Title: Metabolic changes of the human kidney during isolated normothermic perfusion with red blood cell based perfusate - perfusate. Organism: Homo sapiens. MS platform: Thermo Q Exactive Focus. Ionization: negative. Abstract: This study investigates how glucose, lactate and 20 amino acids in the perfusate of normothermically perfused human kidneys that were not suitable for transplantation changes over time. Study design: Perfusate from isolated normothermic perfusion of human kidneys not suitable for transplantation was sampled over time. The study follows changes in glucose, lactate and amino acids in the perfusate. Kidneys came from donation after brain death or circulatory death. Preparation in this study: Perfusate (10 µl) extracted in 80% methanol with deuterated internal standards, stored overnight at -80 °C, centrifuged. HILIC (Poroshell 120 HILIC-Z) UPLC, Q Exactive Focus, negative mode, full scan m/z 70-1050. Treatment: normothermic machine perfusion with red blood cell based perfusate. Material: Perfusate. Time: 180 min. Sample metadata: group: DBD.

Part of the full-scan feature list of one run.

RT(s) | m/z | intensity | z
88 | 181.035 | 7.9e4 | -
88 | 257.939 | 7.9e4 | -
88 | 563.504 | 6.5e4 | -
88 | 235.120 | 6.5e4 | -
88 | 367.358 | 4.2e4 | -
88 | 191.858 | 4.1e4 | -
88 | 198.954 | 4.1e4 | -
88 | 339.326 | 4.1e4 | -
88 | 521.314 | 3.9e4 | -
88 | 524.110 | 3.5e4 | -
88 | 364.055 | 3.0e4 | -
88 | 307.263 | 2.5e5 | -
88 | 341.269 | 2.0e5 | 1
88 | 187.007 | 1.8e5 | -
88 | 363.251 | 1.2e5 | -
88 | 375.041 | 1.1e5 | -
88 | 329.269 | 1.1e5 | -
88 | 167.836 | 1.1e5 | -
88 | 375.220 | 8.7e4 | -
88 | 318.228 | 8.6e4 | -
88 | 301.060 | 8.6e4 | -
88 | 286.202 | 7.7e4 | -
88 | 242.038 | 6.6e4 | -
88 | 447.296 | 5.8e4 | -
88 | 330.918 | 5.2e4 | -
88 | 189.861 | 5.0e4 | -
88 | 270.088 | 4.6e4 | -
88 | 389.093 | 4.3e4 | -
88 | 243.053 | 3.9e4 | -
88 | 117.919 | 3.7e4 | -
89 | 379.251 | 2.5e5 | 1
89 | 311.295 | 2.0e5 | 1
89 | 126.905 | 1.7e5 | -
89 | 230.013 | 1.7e5 | -
89 | 343.284 | 1.6e5 | 1
89 | 295.264 | 1.2e5 | -
89 | 389.076 | 1.2e5 | -
89 | 192.911 | 1.2e5 | -
89 | 387.097 | 1.1e5 | -
89 | 276.000 | 9.2e4 | -
89 | 337.311 | 7.9e4 | -
89 | 190.051 | 7.4e4 | -
89 | 365.267 | 7.2e4 | -
89 | 171.831 | 6.7e4 | -
89 | 297.279 | 6.5e4 | -
89 | 161.072 | 6.0e4 | -
89 | 344.244 | 5.9e4 | -
89 | 333.131 | 5.7e4 | -
89 | 539.504 | 5.5e4 | -
89 | 172.991 | 5.0e4 | -
89 | 267.054 | 4.8e4 | -
89 | 432.087 | 4.7e4 | -
89 | 381.173 | 4.5e4 | -
89 | 258.921 | 3.3e4 | -
89 | 225.025 | 2.6e5 | -
89 | 260.023 | 2.0e5 | -
89 | 301.022 | 1.8e5 | -
89 | 289.075 | 1.6e5 | -
89 | 145.077 | 1.5e5 | -
89 | 359.047 | 1.5e5 | 1
89 | 537.488 | 1.3e5 | -
89 | 151.040 | 1.3e5 | -
89 | 100.933 | 1.1e5 | -
89 | 171.056 | 9.0e4 | -
89 | 565.520 | 9.0e4 | -
89 | 313.118 | 8.7e4 | -
89 | 521.082 | 8.2e4 | 1
89 | 161.097 | 7.9e4 | -
89 | 319.152 | 7.6e4 | -
89 | 285.064 | 7.5e4 | -
89 | 421.280 | 7.5e4 | -
89 | 357.936 | 6.8e4 | -
89 | 411.383 | 6.7e4 | -
89 | 251.092 | 6.3e4 | -
89 | 454.051 | 5.5e4 | -
89 | 125.061 | 4.7e4 | -
89 | 449.042 | 4.6e4 | -
89 | 150.009 | 4.5e4 | -
89 | 118.005 | 4.5e4 | -
89 | 362.005 | 4.4e4 | -
89 | 341.249 | 4.4e4 | -
89 | 86.025 | 4.0e4 | -
89 | 245.894 | 2.7e5 | -
89 | 315.057 | 2.2e5 | 1
89 | 301.238 | 2.0e5 | -
89 | 216.880 | 1.7e5 | -
89 | 298.046 | 1.7e5 | -
89 | 445.084 | 1.5e5 | -
89 | 301.005 | 1.5e5 | -
89 | 375.023 | 1.4e5 | -
89 | 337.235 | 1.4e5 | -
89 | 201.067 | 1.2e5 | -
89 | 380.032 | 1.1e5 | -
89 | 131.061 | 8.2e4 | -
89 | 136.040 | 8.1e4 | -
89 | 377.002 | 7.9e4 | -
89 | 446.084 | 7.8e4 | -
89 | 511.473 | 7.2e4 | -
89 | 431.032 | 7.0e4 | -
89 | 259.246 | 6.6e4 | -
89 | 355.158 | 6.5e4 | -
89 | 338.999 | 5.8e4 | -
89 | 242.055 | 5.6e4 | -
89 | 507.030 | 5.4e4 | -
89 | 190.087 | 5.0e4 | -
89 | 226.181 | 4.8e4 | -
89 | 251.202 | 4.7e4 | -
89 | 261.252 | 4.4e4 | -
89 | 450.092 | 4.3e4 | -
89 | 433.065 | 4.2e4 | -
89 | 598.129 | 3.9e4 | -
89 | 156.103 | 3.5e4 | -
90 | 510.611 | 2.6e5 | 1
90 | 300.025 | 2.4e5 | -
90 | 349.352 | 1.9e5 | -
90 | 309.172 | 1.5e5 | -
90 | 536.626 | 1.4e5 | -
90 | 420.418 | 1.3e5 | -
90 | 226.006 | 1.3e5 | -
90 | 538.642 | 1.1e5 | -
90 | 315.382 | 9.8e4 | -
90 | 357.012 | 9.4e4 | -
90 | 433.012 | 9.2e4 | -
90 | 249.186 | 9.2e4 | -
90 | 509.604 | 7.2e4 | -
90 | 358.992 | 6.9e4 | -
90 | 272.883 | 6.3e4 | -
90 | 340.997 | 6.1e4 | -
90 | 195.139 | 5.5e4 | -
90 | 167.107 | 5.3e4 | -
90 | 185.082 | 5.1e4 | -
90 | 270.399 | 5.0e4 | -
90 | 317.036 | 4.9e4 | -
90 | 214.047 | 4.7e4 | -
90 | 182.988 | 4.1e4 | -
90 | 154.947 | 3.8e4 | -
90 | 185.154 | 2.6e5 | -
90 | 213.186 | 2.0e5 | -
90 | 508.743 | 1.6e5 | -
90 | 248.080 | 1.6e5 | 2
90 | 225.185 | 1.5e5 | -
90 | 302.984 | 1.0e5 | -
90 | 308.060 | 9.3e4 | -
90 | 169.087 | 8.7e4 | -
90 | 143.071 | 8.7e4 | -
90 | 312.379 | 8.5e4 | -
90 | 335.367 | 7.3e4 | -
90 | 541.456 | 7.0e4 | -
90 | 211.134 | 6.9e4 | -
90 | 155.071 | 6.0e4 | -
90 | 191.046 | 5.9e4 | -
90 | 187.097 | 4.2e4 | -
90 | 356.170 | 2.7e5 | -
90 | 593.478 | 2.4e5 | 1
90 | 238.342 | 2.3e5 | -
90 | 299.259 | 1.9e5 | -
90 | 467.374 | 1.8e5 | 1
90 | 269.212 | 1.8e5 | -
90 | 539.431 | 1.7e5 | -
90 | 249.113 | 1.6e5 | -
90 | 271.228 | 1.5e5 | -
90 | 537.415 | 1.5e5 | -
90 | 445.332 | 1.5e5 | -
90 | 416.156 | 1.4e5 | -
90 | 299.369 | 1.4e5 | -
90 | 288.074 | 1.3e5 | -
90 | 222.315 | 1.2e5 | -
90 | 311.222 | 1.2e5 | -
90 | 313.238 | 1.2e5 | -
90 | 447.133 | 1.1e5 | -
90 | 447.347 | 1.1e5 | -
90 | 449.363 | 9.3e4 | -
90 | 465.359 | 9.0e4 | -
90 | 463.342 | 9.0e4 | -
90 | 169.123 | 8.8e4 | -
90 | 495.406 | 8.5e4 | -
90 | 221.154 | 8.4e4 | -
90 | 213.149 | 8.3e4 | -
90 | 295.227 | 8.0e4 | -
90 | 517.389 | 6.9e4 | -
90 | 454.179 | 6.7e4 | -
90 | 575.466 | 6.6e4 | -
90 | 221.082 | 6.5e4 | -
90 | 183.139 | 6.5e4 | -
90 | 425.363 | 6.5e4 | -
90 | 185.118 | 6.4e4 | -
90 | 555.154 | 6.2e4 | -
90 | 439.343 | 6.0e4 | -
90 | 208.061 | 5.9e4 | -
90 | 453.176 | 5.9e4 | -
90 | 511.399 | 5.9e4 | -
90 | 591.461 | 5.8e4 | -
90 | 201.149 | 5.7e4 | -
90 | 177.067 | 5.7e4 | -
90 | 173.118 | 5.6e4 | -
90 | 521.420 | 5.4e4 | -
90 | 328.133 | 5.4e4 | -
90 | 493.389 | 5.4e4 | -
90 | 150.056 | 5.0e4 | -
90 | 171.066 | 4.8e4 | -
90 | 456.187 | 4.8e4 | -
90 | 183.102 | 4.8e4 | -
90 | 137.024 | 4.0e4 | -
91 | 187.134 | 8.8e4 | -
91 | 343.211 | 8.0e4 | -
91 | 158.893 | 6.0e4 | -
91 | 204.904 | 3.8e4 | -
91 | 133.991 | 4.3e4 | -
91 | 123.022 | 4.2e4 | -
91 | 219.077 | 3.4e4 | -
91 | 392.042 | 3.3e4 | -
91 | 370.060 | 8.7e4 | -
91 | 217.098 | 4.3e4 | -
92 | 235.953 | 6.0e4 | -
92 | 218.082 | 4.0e4 | -
92 | 185.996 | 3.5e4 | -
92 | 88.040 | 3.9e4 | -
92 | 75.009 | 1.1e5 | -
92 | 167.983 | 3.2e4 | -
93 | 167.020 | 2.0e5 | -
93 | 116.071 | 4.4e4 | -
93 | 130.059 | 2.7e5 | -
93 | 159.056 | 1.0e5 | -
93 | 227.041 | 7.2e4 | -
93 | 146.908 | 4.8e4 | -
93 | 169.050 | 3.1e4 | -
93 | 124.040 | 3.1e4 | -
93 | 125.061 | 2.9e4 | -
94 | 227.004 | 1.6e5 | -
94 | 183.015 | 6.9e4 | -
94 | 355.166 | 5.7e4 | -
94 | 331.162 | 5.0e4 | -
94 | 167.057 | 4.7e4 | -
94 | 123.012 | 4.5e4 | -
94 | 306.013 | 4.1e4 | -
94 | 268.166 | 3.9e4 | -
94 | 211.058 | 3.1e4 | -
94 | 164.035 | 2.9e4 | -
94 | 287.081 | 1.2e5 | -
94 | 235.973 | 9.8e4 | -
94 | 96.976 | 6.6e4 | -
94 | 147.066 | 6.1e4 | -
94 | 117.019 | 5.1e4 | -
94 | 141.092 | 4.1e4 | -
94 | 83.025 | 5.1e4 | -
94 | 145.098 | 3.9e4 | -
94 | 131.010 | 2.9e4 | -
95 | 123.902 | 2.3e5 | -
95 | 147.946 | 5.5e4 | -
95 | 98.972 | 3.7e4 | -
95 | 155.874 | 2.6e5 | -
95 | 157.872 | 1.5e5 | -
95 | 99.006 | 1.4e5 | -
95 | 247.990 | 1.0e5 | -
95 | 125.900 | 8.5e4 | -
95 | 186.077 | 7.1e4 | -
95 | 173.009 | 5.1e4 | -
95 | 127.897 | 3.6e4 | -
95 | 217.003 | 3.1e4 | -
95 | 348.095 | 2.7e5 | -
95 | 304.078 | 6.5e4 | -
95 | 169.025 | 4.5e4 | -
95 | 168.050 | 4.3e4 | -
95 | 159.869 | 3.9e4 | -
96 | 137.035 | 1.1e5 | -
96 | 428.102 | 6.7e4 | -
96 | 147.004 | 4.8e4 | -
96 | 123.027 | 4.6e4 | -
96 | 114.020 | 3.7e4 | -
96 | 283.078 | 3.0e4 | -
96 | 115.004 | 1.9e5 | -
96 | 239.066 | 7.4e4 | -
96 | 123.989 | 6.6e4 | -
97 | 101.024 | 1.3e5 | -
97 | 179.918 | 2.9e4 | -
97 | 232.979 | 4.0e4 | -
97 | 182.810 | 3.2e4 | -
98 | 133.050 | 2.8e5 | -
98 | 176.817 | 2.0e5 | -
98 | 180.813 | 1.5e5 | -
98 | 113.022 | 1.3e5 | -
98 | 368.081 | 1.3e5 | -
98 | 140.919 | 8.2e4 | -
98 | 173.072 | 6.9e4 | -
98 | 143.021 | 6.5e4 | -
98 | 222.764 | 5.7e4 | -
98 | 201.821 | 5.0e4 | -
98 | 116.043 | 4.9e4 | -
98 | 113.097 | 3.9e4 | -
98 | 254.961 | 3.4e4 | -
98 | 119.000 | 3.3e4 | -
98 | 199.823 | 2.9e4 | -
98 | 178.051 | 5.2e4 | -
98 | 145.087 | 3.5e4 | -
99 | 103.040 | 1.8e5 | -
99 | 242.176 | 5.4e4 | -
99 | 127.040 | 4.4e4 | -
99 | 129.019 | 1.8e5 | -
99 | 159.102 | 9.2e4 | -
99 | 131.071 | 7.2e4 | -
99 | 180.999 | 5.3e4 | -
99 | 164.056 | 4.1e4 | -
99 | 224.763 | 3.8e4 | -
99 | 143.035 | 3.6e4 | -
99 | 169.849 | 3.2e4 | -
99 | 224.803 | 3.2e4 | -
100 | 236.971 | 1.0e5 | -
100 | 142.917 | 8.9e4 | -
100 | 181.009 | 7.4e4 | -
100 | 223.020 | 6.0e4 | -
100 | 101.981 | 3.8e4 | -
100 | 142.996 | 3.6e4 | -
100 | 156.991 | 2.5e5 | -
100 | 92.034 | 1.6e5 | -
100 | 332.083 | 8.6e4 | -
100 | 360.115 | 8.0e4 | -
100 | 300.094 | 3.9e4 | -
101 | 105.019 | 5.8e4 | -
101 | 119.069 | 3.4e4 | -
101 | 135.047 | 6.3e4 | -
101 | 90.028 | 2.9e4 | -
102 | 148.970 | 3.3e4 | -
102 | 217.878 | 1.1e5 | -
102 | 244.897 | 8.3e4 | -
102 | 143.991 | 3.7e4 | -
102 | 144.866 | 3.1e4 | -
103 | 219.875 | 3.9e4 | -
103 | 287.082 | 5.8e4 | -
103 | 127.001 | 2.0e5 | -
104 | 246.895 | 2.9e4 | -
104 | 190.859 | 1.6e5 | -
104 | 192.856 | 1.0e5 | -
104 | 105.019 | 6.2e4 | -
105 | 214.021 | 6.4e4 | -
105 | 213.784 | 4.5e4 | -
105 | 247.892 | 1.0e5 | -
105 | 260.829 | 4.3e4 | -
105 | 262.827 | 4.2e4 | -
105 | 211.786 | 3.3e4 | -
105 | 119.000 | 3.2e4 | -
105 | 185.045 | 4.4e4 | -
105 | 230.869 | 4.0e4 | -
105 | 200.859 | 3.6e4 | -
106 | 115.004 | 2.3e5 | -
106 | 220.873 | 9.7e4 | -
106 | 215.781 | 3.8e4 | -
106 | 163.008 | 3.3e4 | -
107 | 178.844 | 1.6e5 | -
107 | 344.037 | 5.5e4 | -
107 | 235.808 | 8.5e4 | -
107 | 233.811 | 6.9e4 | -
107 | 193.854 | 2.2e5 | -
107 | 169.834 | 1.8e5 | -
107 | 180.842 | 1.6e5 | -
107 | 167.837 | 1.3e5 | -
107 | 229.119 | 6.4e4 | -
107 | 195.851 | 4.4e4 | -
107 | 145.865 | 3.4e4 | -
108 | 136.863 | 1.4e5 | -
108 | 171.831 | 8.2e4 | -
108 | 143.868 | 5.6e4 | -
108 | 416.156 | 5.0e4 | -
108 | 237.804 | 4.0e4 | -
108 | 125.900 | 3.8e4 | -
109 | 210.786 | 3.2e4 | -
110 | 206.792 | 3.5e4 | -
111 | 407.032 | 4.7e4 | -
111 | 157.976 | 4.0e4 | -
111 | 191.108 | 3.5e4 | -
112 | 192.077 | 3.3e4 | -
112 | 153.868 | 1.3e5 | -
112 | 163.896 | 8.5e4 | -
112 | 155.865 | 8.0e4 | -
113 | 125.900 | 3.2e4 | -
113 | 208.789 | 4.9e4 | -
113 | 180.859 | 4.5e4 | -
113 | 138.890 | 9.8e4 | -
113 | 165.894 | 8.7e4 | -
114 | 208.921 | 6.1e4 | -
114 | 131.061 | 3.7e4 | -
114 | 134.080 | 3.0e4 | -
115 | 121.944 | 1.6e5 | -
115 | 174.887 | 1.4e5 | -
115 | 256.994 | 9.1e4 | -
115 | 254.997 | 6.9e4 | -
115 | 217.854 | 6.5e4 | -
115 | 201.906 | 5.7e4 | -
115 | 177.905 | 4.9e4 | -
115 | 99.972 | 4.3e4 | -
115 | 280.070 | 4.0e4 | -
115 | 258.991 | 3.9e4 | -
115 | 338.067 | 3.7e4 | -
115 | 174.951 | 3.5e4 | -
115 | 278.073 | 3.3e4 | -
115 | 179.902 | 3.2e4 | -
115 | 128.950 | 1.2e5 | -
115 | 336.070 | 1.1e5 | -
115 | 133.923 | 5.0e4 | -
115 | 230.012 | 4.4e4 | -
115 | 214.859 | 3.1e4 | -
